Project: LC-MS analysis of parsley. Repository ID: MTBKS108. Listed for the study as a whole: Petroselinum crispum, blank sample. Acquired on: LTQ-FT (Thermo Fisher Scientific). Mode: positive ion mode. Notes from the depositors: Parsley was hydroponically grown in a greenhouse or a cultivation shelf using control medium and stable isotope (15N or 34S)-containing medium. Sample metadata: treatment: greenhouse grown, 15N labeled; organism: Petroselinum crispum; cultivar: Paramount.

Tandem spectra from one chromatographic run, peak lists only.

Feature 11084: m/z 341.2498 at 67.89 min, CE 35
strong (>30%): 323.179
medium (5-30%): 247.287
weak (<5%): 305.245 109.033 149.115 147.035 120.961 245.056 135.062 217.150

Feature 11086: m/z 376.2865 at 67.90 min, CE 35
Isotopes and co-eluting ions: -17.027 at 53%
strong (>30%): 359.182 353.339 348.299 333.325 289.834 313.159 345.030
medium (5-30%): 288.250 312.224 341.158 223.248 344.232 167.076 367.198 222.174 287.339 197.116 139.018

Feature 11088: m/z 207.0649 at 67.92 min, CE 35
strong (>30%): 176.980 188.995
medium (5-30%): 148.988 150.988 179.077 133.039 144.962
weak (<5%): 146.871 129.002 191.972 89.049

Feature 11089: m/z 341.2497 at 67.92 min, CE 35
strong (>30%): 323.211
weak (<5%): 247.250 305.260 283.153 120.921 135.133 295.112 108.946 324.214 313.088 299.284 168.845

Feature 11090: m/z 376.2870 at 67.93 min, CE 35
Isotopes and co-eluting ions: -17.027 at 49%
strong (>30%): 358.385 359.079 334.818
medium (5-30%): 341.347 312.897 299.114 250.969 367.675 316.677 362.269 340.228 193.180 153.043 213.155 256.938 227.869 221.072 183.131

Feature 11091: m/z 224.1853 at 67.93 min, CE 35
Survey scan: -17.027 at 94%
strong (>30%): 182.921 207.075
medium (5-30%): 208.077 206.199 200.763
weak (<5%): 178.036 180.207

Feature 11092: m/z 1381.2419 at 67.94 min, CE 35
strong (>30%): 1200.752 1218.495 976.329 1088.332 1335.402
medium (5-30%): 729.540

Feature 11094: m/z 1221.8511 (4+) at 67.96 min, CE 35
strong (>30%): 1274.689 1089.959 1091.152 1114.106 1491.383 1268.700
medium (5-30%): 989.918 1485.561 1170.207 877.928 1358.313 1441.656 990.984 1407.850 1369.873 1180.233 1762.784 1521.678

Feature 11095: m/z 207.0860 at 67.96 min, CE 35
strong (>30%): 176.968 189.045
medium (5-30%): 149.007 151.025 133.088 145.022 179.036
weak (<5%): 128.936 146.993 88.970 192.012

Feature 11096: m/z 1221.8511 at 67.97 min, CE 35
strong (>30%): 990.237 1089.991
medium (5-30%): 877.899 890.099 978.039 1090.711 1203.623 858.039 570.957 413.446 1071.143 1069.812 766.922 879.271 775.081 896.861 1189.953 778.122

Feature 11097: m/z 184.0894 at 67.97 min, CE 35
strong (>30%): 166.040 148.070
medium (5-30%): 142.872 141.837 129.878 124.016 156.084 138.089
weak (<5%): 163.136 125.076 104.876 72.073 147.076 168.893 175.076

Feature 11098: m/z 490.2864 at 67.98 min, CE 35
strong (>30%): 365.115
medium (5-30%): 473.001 472.122
weak (<5%): 147.071 454.267

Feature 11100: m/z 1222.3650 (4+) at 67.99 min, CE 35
strong (>30%): 1491.260 1089.875 989.783 1442.133
medium (5-30%): 1090.930 1268.733 1063.437 1340.546 1446.754 977.784 759.140 1273.987 890.970 877.718 1480.516 1208.719 1837.236 753.921

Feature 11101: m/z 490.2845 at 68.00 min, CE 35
strong (>30%): 365.075
weak (<5%): 454.776 146.945 472.219 473.225

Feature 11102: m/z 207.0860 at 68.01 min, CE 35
strong (>30%): 177.008 188.972
medium (5-30%): 148.963 151.049 133.029 145.043 178.993
weak (<5%): 146.972 129.003 88.972 176.110 192.057

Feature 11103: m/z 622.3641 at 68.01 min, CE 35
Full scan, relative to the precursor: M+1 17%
strong (>30%): 497.234
medium (5-30%): 235.059 191.086 279.021 455.048 323.120
weak (<5%): 604.000 366.976

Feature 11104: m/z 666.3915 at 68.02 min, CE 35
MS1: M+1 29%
strong (>30%): 541.208
medium (5-30%): 235.067 279.005 367.195 191.083 498.899 323.035 540.605 648.365
weak (<5%): 320.924 364.816 455.050 629.765

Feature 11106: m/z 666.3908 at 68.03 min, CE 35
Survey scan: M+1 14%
strong (>30%): 541.116
medium (5-30%): 234.888 366.999 279.007 191.045 322.958
weak (<5%): 648.125 499.154 498.516 649.398

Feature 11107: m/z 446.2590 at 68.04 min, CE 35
strong (>30%): 321.152 429.004
medium (5-30%): 410.868 427.919 410.112
weak (<5%): 404.881 369.275 338.976 247.236 253.285 169.157 326.212 429.884 365.123 293.085 256.000

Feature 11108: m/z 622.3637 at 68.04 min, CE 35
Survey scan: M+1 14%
strong (>30%): 497.265
medium (5-30%): 234.980 190.962 455.085 278.927 322.853
weak (<5%): 367.064

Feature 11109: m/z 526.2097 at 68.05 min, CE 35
strong (>30%): 509.253 508.168 468.334 466.870 494.309 322.296 354.176 347.144 483.910 507.250
medium (5-30%): 496.403 221.949 466.133 462.472 327.131 443.244 485.242 354.813

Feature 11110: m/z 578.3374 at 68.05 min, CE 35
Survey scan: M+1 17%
strong (>30%): 453.021
medium (5-30%): 191.035 411.176 279.006 235.054
weak (<5%): 559.579 560.533

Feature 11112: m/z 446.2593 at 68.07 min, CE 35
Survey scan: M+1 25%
strong (>30%): 321.108 429.066
medium (5-30%): 428.199 410.320 411.093 429.915
weak (<5%): 338.918 365.142 400.250

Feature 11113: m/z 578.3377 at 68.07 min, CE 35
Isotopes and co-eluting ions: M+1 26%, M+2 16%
strong (>30%): 453.221
medium (5-30%): 191.000 235.014 410.946 278.869
weak (<5%): 560.255

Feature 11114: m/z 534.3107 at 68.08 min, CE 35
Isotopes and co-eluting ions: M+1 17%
strong (>30%): 408.973
medium (5-30%): 190.896 367.102 278.956
weak (<5%): 234.921 516.377

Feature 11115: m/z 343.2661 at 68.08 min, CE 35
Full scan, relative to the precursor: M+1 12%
strong (>30%): 325.253
weak (<5%): 307.263 314.389

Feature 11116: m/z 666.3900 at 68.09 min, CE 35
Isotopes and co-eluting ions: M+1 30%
strong (>30%): 542.166
medium (5-30%): 541.072 279.179 235.089 499.499 287.126 367.155 535.339 324.122 368.167 649.211 190.971
weak (<5%): 517.033 451.202 607.824 192.078 236.082 323.005

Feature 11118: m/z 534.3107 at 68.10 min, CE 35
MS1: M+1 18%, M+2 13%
strong (>30%): 409.041
medium (5-30%): 367.009 190.956
weak (<5%): 278.917 235.055

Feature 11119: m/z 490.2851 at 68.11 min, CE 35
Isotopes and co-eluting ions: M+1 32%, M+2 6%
strong (>30%): 366.049 365.004
medium (5-30%): 473.192
weak (<5%): 185.118 473.966 146.951 235.254

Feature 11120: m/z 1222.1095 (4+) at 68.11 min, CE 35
strong (>30%): 1089.967 1491.066 990.075
medium (5-30%): 1063.652 977.832 1441.539 1268.663 1407.479 877.926 890.015 1113.956 1485.600 1773.210 991.044 1091.223 878.944 562.249 1176.127

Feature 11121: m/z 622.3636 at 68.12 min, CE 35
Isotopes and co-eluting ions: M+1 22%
strong (>30%): 498.205 497.037
medium (5-30%): 234.889 190.998 278.940 323.203 455.185 605.130 587.683 236.049 192.008 455.960
weak (<5%): 321.062 451.277 280.196 335.378 542.215 588.919

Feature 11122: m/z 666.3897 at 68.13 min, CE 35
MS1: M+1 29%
strong (>30%): 542.226 541.228
medium (5-30%): 191.096 500.001 234.957 279.063 455.242 649.074 498.784 540.464
weak (<5%): 287.161 621.160 236.078 323.904 409.352 368.107 623.601 631.213

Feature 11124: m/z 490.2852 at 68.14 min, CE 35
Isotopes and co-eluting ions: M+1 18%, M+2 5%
strong (>30%): 366.201 365.219
medium (5-30%): 473.267 455.025
weak (<5%): 146.969 235.178 455.809

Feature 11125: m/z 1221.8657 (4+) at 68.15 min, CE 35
strong (>30%): 1490.895 1090.122 977.971 1221.851 989.699
medium (5-30%): 889.993 1407.712 1262.124 1114.125 1047.530 1091.110 1089.482 878.713 1485.510 979.023 990.511 1059.255 991.221

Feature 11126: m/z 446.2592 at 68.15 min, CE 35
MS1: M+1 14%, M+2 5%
strong (>30%): 322.091 411.397 321.131
medium (5-30%): 429.250 430.021 401.043 401.789
weak (<5%): 431.160 319.205 385.291 373.151 311.696 418.325 323.051 354.939 208.927 292.738 403.279

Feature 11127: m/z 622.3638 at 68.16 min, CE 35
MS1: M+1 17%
strong (>30%): 498.210 497.266
medium (5-30%): 235.047 605.141 191.060 455.336 236.022 278.996 456.228 323.067 280.191
weak (<5%): 287.266 192.042 322.054 563.282 535.191 367.054 579.458

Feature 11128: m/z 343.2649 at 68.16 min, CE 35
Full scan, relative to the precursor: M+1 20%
strong (>30%): 325.237

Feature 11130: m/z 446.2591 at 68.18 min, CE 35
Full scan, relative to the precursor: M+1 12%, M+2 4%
strong (>30%): 322.148 429.274 321.147 430.103
medium (5-30%): 411.265 428.328 401.188 412.091 349.387 404.355 402.327 373.283 343.173 430.976 387.385 338.657 311.197 341.802

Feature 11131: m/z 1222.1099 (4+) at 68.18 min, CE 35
strong (>30%): 1491.442 1089.745 1274.788 1485.677 1176.167 990.154
medium (5-30%): 1408.238 879.022 1265.838 1091.132 978.351 779.074 890.195 1912.214 651.258 768.016 1045.828 1477.708

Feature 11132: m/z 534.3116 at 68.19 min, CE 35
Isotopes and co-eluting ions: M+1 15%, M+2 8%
strong (>30%): 410.082 409.037
medium (5-30%): 367.994 367.053 191.059 191.890
weak (<5%): 279.975 517.364 287.230

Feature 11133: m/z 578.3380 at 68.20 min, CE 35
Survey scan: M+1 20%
strong (>30%): 454.036 452.978
medium (5-30%): 190.904 411.007 235.025 279.050
weak (<5%): 411.893 235.953 560.816 323.126 415.434 519.297 561.469 323.955 192.092 247.207

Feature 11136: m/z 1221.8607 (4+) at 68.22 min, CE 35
strong (>30%): 1491.776 1442.345 1090.056 1370.221
medium (5-30%): 989.972 1485.685 889.989 1275.421 413.220 1493.434 978.884 1762.069 674.076 1359.176 878.159 1464.697 978.104 1409.549

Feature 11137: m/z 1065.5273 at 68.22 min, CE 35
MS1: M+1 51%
strong (>30%): 1047.399 1029.326
weak (<5%): 867.289 927.510 433.194 903.273

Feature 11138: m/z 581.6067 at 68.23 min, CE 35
strong (>30%): 455.202 563.356 537.040 453.976 545.340 417.115 405.846
medium (5-30%): 456.041 373.123 535.205 423.416 329.149 361.270 412.163 520.572 496.227 522.667 287.290

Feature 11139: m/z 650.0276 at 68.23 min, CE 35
strong (>30%): 631.070 271.104
medium (5-30%): 435.199 549.414 617.162 600.574 272.332 425.326 591.675 403.386 632.125 356.138 536.398 292.147 401.347 613.322 298.983 434.228

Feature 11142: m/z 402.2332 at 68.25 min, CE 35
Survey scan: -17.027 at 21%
strong (>30%): 384.262 385.163
medium (5-30%): 371.100 367.266 356.339 150.995 358.364 272.169 282.800 357.162 187.088 270.967 310.929 194.875 317.202 334.704 300.317 312.323

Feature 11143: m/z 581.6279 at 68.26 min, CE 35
strong (>30%): 537.193 456.236 563.270 521.249 523.346 506.348 287.175 461.748 535.087
medium (5-30%): 379.330 422.052 454.911 395.280 454.185 373.164 433.957 412.986 453.136

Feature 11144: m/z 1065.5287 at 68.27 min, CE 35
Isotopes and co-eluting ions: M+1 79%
strong (>30%): 1047.348 1029.312
weak (<5%): 967.851 1034.896 899.507 867.366 917.296 885.137

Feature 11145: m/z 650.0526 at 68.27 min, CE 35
strong (>30%): 632.268 630.973 575.708 500.119 517.005 608.441 601.531 621.540 605.031 517.801
medium (5-30%): 604.108 617.465 425.138 459.396 428.402 535.247 599.351 287.232

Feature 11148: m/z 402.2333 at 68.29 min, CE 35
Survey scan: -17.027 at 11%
strong (>30%): 385.259 384.156
medium (5-30%): 366.890 339.181 294.745 283.255 243.931 179.054 133.010 181.096 272.060 205.223 357.157 307.346 379.823 168.971 387.234 192.148

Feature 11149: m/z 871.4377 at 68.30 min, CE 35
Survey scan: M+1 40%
strong (>30%): 709.388
medium (5-30%): 619.376 691.298 708.779 587.365 817.465 835.349
weak (<5%): 733.286 673.486

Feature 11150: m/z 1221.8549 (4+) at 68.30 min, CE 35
strong (>30%): 1491.936
medium (5-30%): 1275.270 1442.033 1090.098 1090.975 1370.712 1408.528 991.061 990.121 1442.806 1402.397 1176.872 1774.035 978.320 778.217 803.299 608.787 1474.062

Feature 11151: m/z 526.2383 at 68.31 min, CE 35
strong (>30%): 509.494 401.211 507.721 248.244
medium (5-30%): 409.986 398.410 467.290 353.898 479.834 517.015 451.890 407.213 192.187 496.200 311.298 375.402 285.125 480.526

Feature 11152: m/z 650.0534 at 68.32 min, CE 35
strong (>30%): 631.348 617.083 517.065 632.205 605.568 589.867 619.413 592.671 604.067 237.132
medium (5-30%): 519.550 571.282 541.269 268.175 613.254 497.418 591.289 293.226

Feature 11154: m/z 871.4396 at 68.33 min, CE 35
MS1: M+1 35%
strong (>30%): 709.276
medium (5-30%): 619.386 691.404 587.477
weak (<5%): 733.276 817.252 835.372

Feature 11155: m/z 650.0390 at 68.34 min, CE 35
strong (>30%): 271.092 631.219 632.071 326.245 589.606 401.342 476.424 459.235 346.955 519.030 591.315 634.332 519.693
medium (5-30%): 451.933 363.413 411.148 516.451 604.966

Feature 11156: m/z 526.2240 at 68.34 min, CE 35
strong (>30%): 508.274 507.400 471.970 467.203 485.293 355.116
medium (5-30%): 314.298 317.056 469.807 293.336 292.190 468.048 489.819 466.302 342.138 465.275 436.311 509.072

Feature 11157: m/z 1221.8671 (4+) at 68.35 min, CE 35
strong (>30%): 1090.028
medium (5-30%): 1091.175 990.014 878.244 890.203 1274.204 919.450 1441.483 1273.299 766.013 1369.427 878.872 978.024 990.877 1058.933 1521.873 1549.586 890.864

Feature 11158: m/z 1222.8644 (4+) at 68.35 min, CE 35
strong (>30%): 1492.079 978.450 1275.399 1180.759
medium (5-30%): 1089.988 1091.076 1269.372 990.524 798.794 1370.554 1303.745 1358.324 1408.688 1774.258 1486.375 1062.404 1442.637 777.159

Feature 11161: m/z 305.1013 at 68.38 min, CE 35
strong (>30%): 203.016
weak (<5%): 287.168

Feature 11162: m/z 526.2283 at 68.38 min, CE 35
strong (>30%): 508.027 452.335 509.073 468.353 362.076 310.197 469.172 353.204 308.892 466.256 392.263 501.583 271.151 275.201
medium (5-30%): 328.875 514.877 394.256 313.087

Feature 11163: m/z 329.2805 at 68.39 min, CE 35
strong (>30%): 311.252
medium (5-30%): 252.872 270.147 251.018 293.234 255.119
weak (<5%): 269.185 196.964 301.082 297.172 219.118 137.071 287.257 187.111

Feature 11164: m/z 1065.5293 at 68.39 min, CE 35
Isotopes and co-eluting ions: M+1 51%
strong (>30%): 1048.325 1030.339
medium (5-30%): 868.327 1051.195 1012.724
weak (<5%): 1002.106 904.232 1049.059 844.133 1047.146

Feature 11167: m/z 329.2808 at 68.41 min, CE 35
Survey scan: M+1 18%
strong (>30%): 311.261
medium (5-30%): 310.261 252.986 270.108 250.939
weak (<5%): 283.255 255.170 287.921 299.127 312.089 297.083 175.028 215.243

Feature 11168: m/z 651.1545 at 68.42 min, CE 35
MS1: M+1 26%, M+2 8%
strong (>30%): 271.162 520.167 272.055
medium (5-30%): 519.078 566.107 434.034
weak (<5%): 404.204 476.180 633.581 634.371 402.985

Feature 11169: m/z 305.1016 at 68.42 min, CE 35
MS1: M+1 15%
strong (>30%): 203.009
weak (<5%): 287.121

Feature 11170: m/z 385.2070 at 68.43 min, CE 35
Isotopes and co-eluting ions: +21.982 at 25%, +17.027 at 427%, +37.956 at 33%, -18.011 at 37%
strong (>30%): 367.252
medium (5-30%): 297.230 252.951 344.396 177.081 196.793 311.129 155.884 308.010 223.060 255.271 180.835 353.115 376.234 204.898 335.388 237.275 295.286

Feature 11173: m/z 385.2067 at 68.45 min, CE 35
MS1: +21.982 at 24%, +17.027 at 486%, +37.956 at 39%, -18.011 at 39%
strong (>30%): 367.085
medium (5-30%): 327.202 311.270 349.169 255.079 195.089 223.107 294.968 122.995 296.060 289.005 367.938 137.060 193.041 358.320 297.170 299.174 356.181

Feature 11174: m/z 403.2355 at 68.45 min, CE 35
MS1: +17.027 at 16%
strong (>30%): 385.247 329.197 273.199 253.140 386.355 341.424
medium (5-30%): 375.302 271.142 314.904 357.340 254.925 371.131 311.017 197.125 265.217 269.161 289.148 211.034

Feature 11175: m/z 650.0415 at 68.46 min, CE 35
strong (>30%): 632.193 630.954 195.192
medium (5-30%): 613.492 561.417 271.002 606.388 347.321 345.161 471.016 316.367 257.006 350.253 608.429 589.544 271.889 315.114 460.901

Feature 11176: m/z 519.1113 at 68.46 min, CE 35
strong (>30%): 271.161
medium (5-30%): 433.046
weak (<5%): 487.237 501.117

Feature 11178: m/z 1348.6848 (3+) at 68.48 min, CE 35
strong (>30%): 1489.882 1433.328 1633.216 1382.762 1490.728
medium (5-30%): 1177.701 1177.051 776.907 1046.355 1138.571 1633.893 1383.442 1045.335 628.362 1159.361 1911.483 1634.493 1491.770

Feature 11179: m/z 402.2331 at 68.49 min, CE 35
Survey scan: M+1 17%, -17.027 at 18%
strong (>30%): 385.259 361.173 329.000 271.127 341.396 373.325
medium (5-30%): 239.125 394.236 167.037 207.088 343.168 386.246 235.084 222.987 287.358 388.026 183.144 313.124

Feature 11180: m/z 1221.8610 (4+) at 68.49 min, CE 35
strong (>30%): 1089.969 989.963 977.869 1490.554 1484.920
medium (5-30%): 1059.270 766.927 553.928 777.270 1175.480 869.827 877.946 862.160 566.062 771.663 1498.728 1527.756 889.717
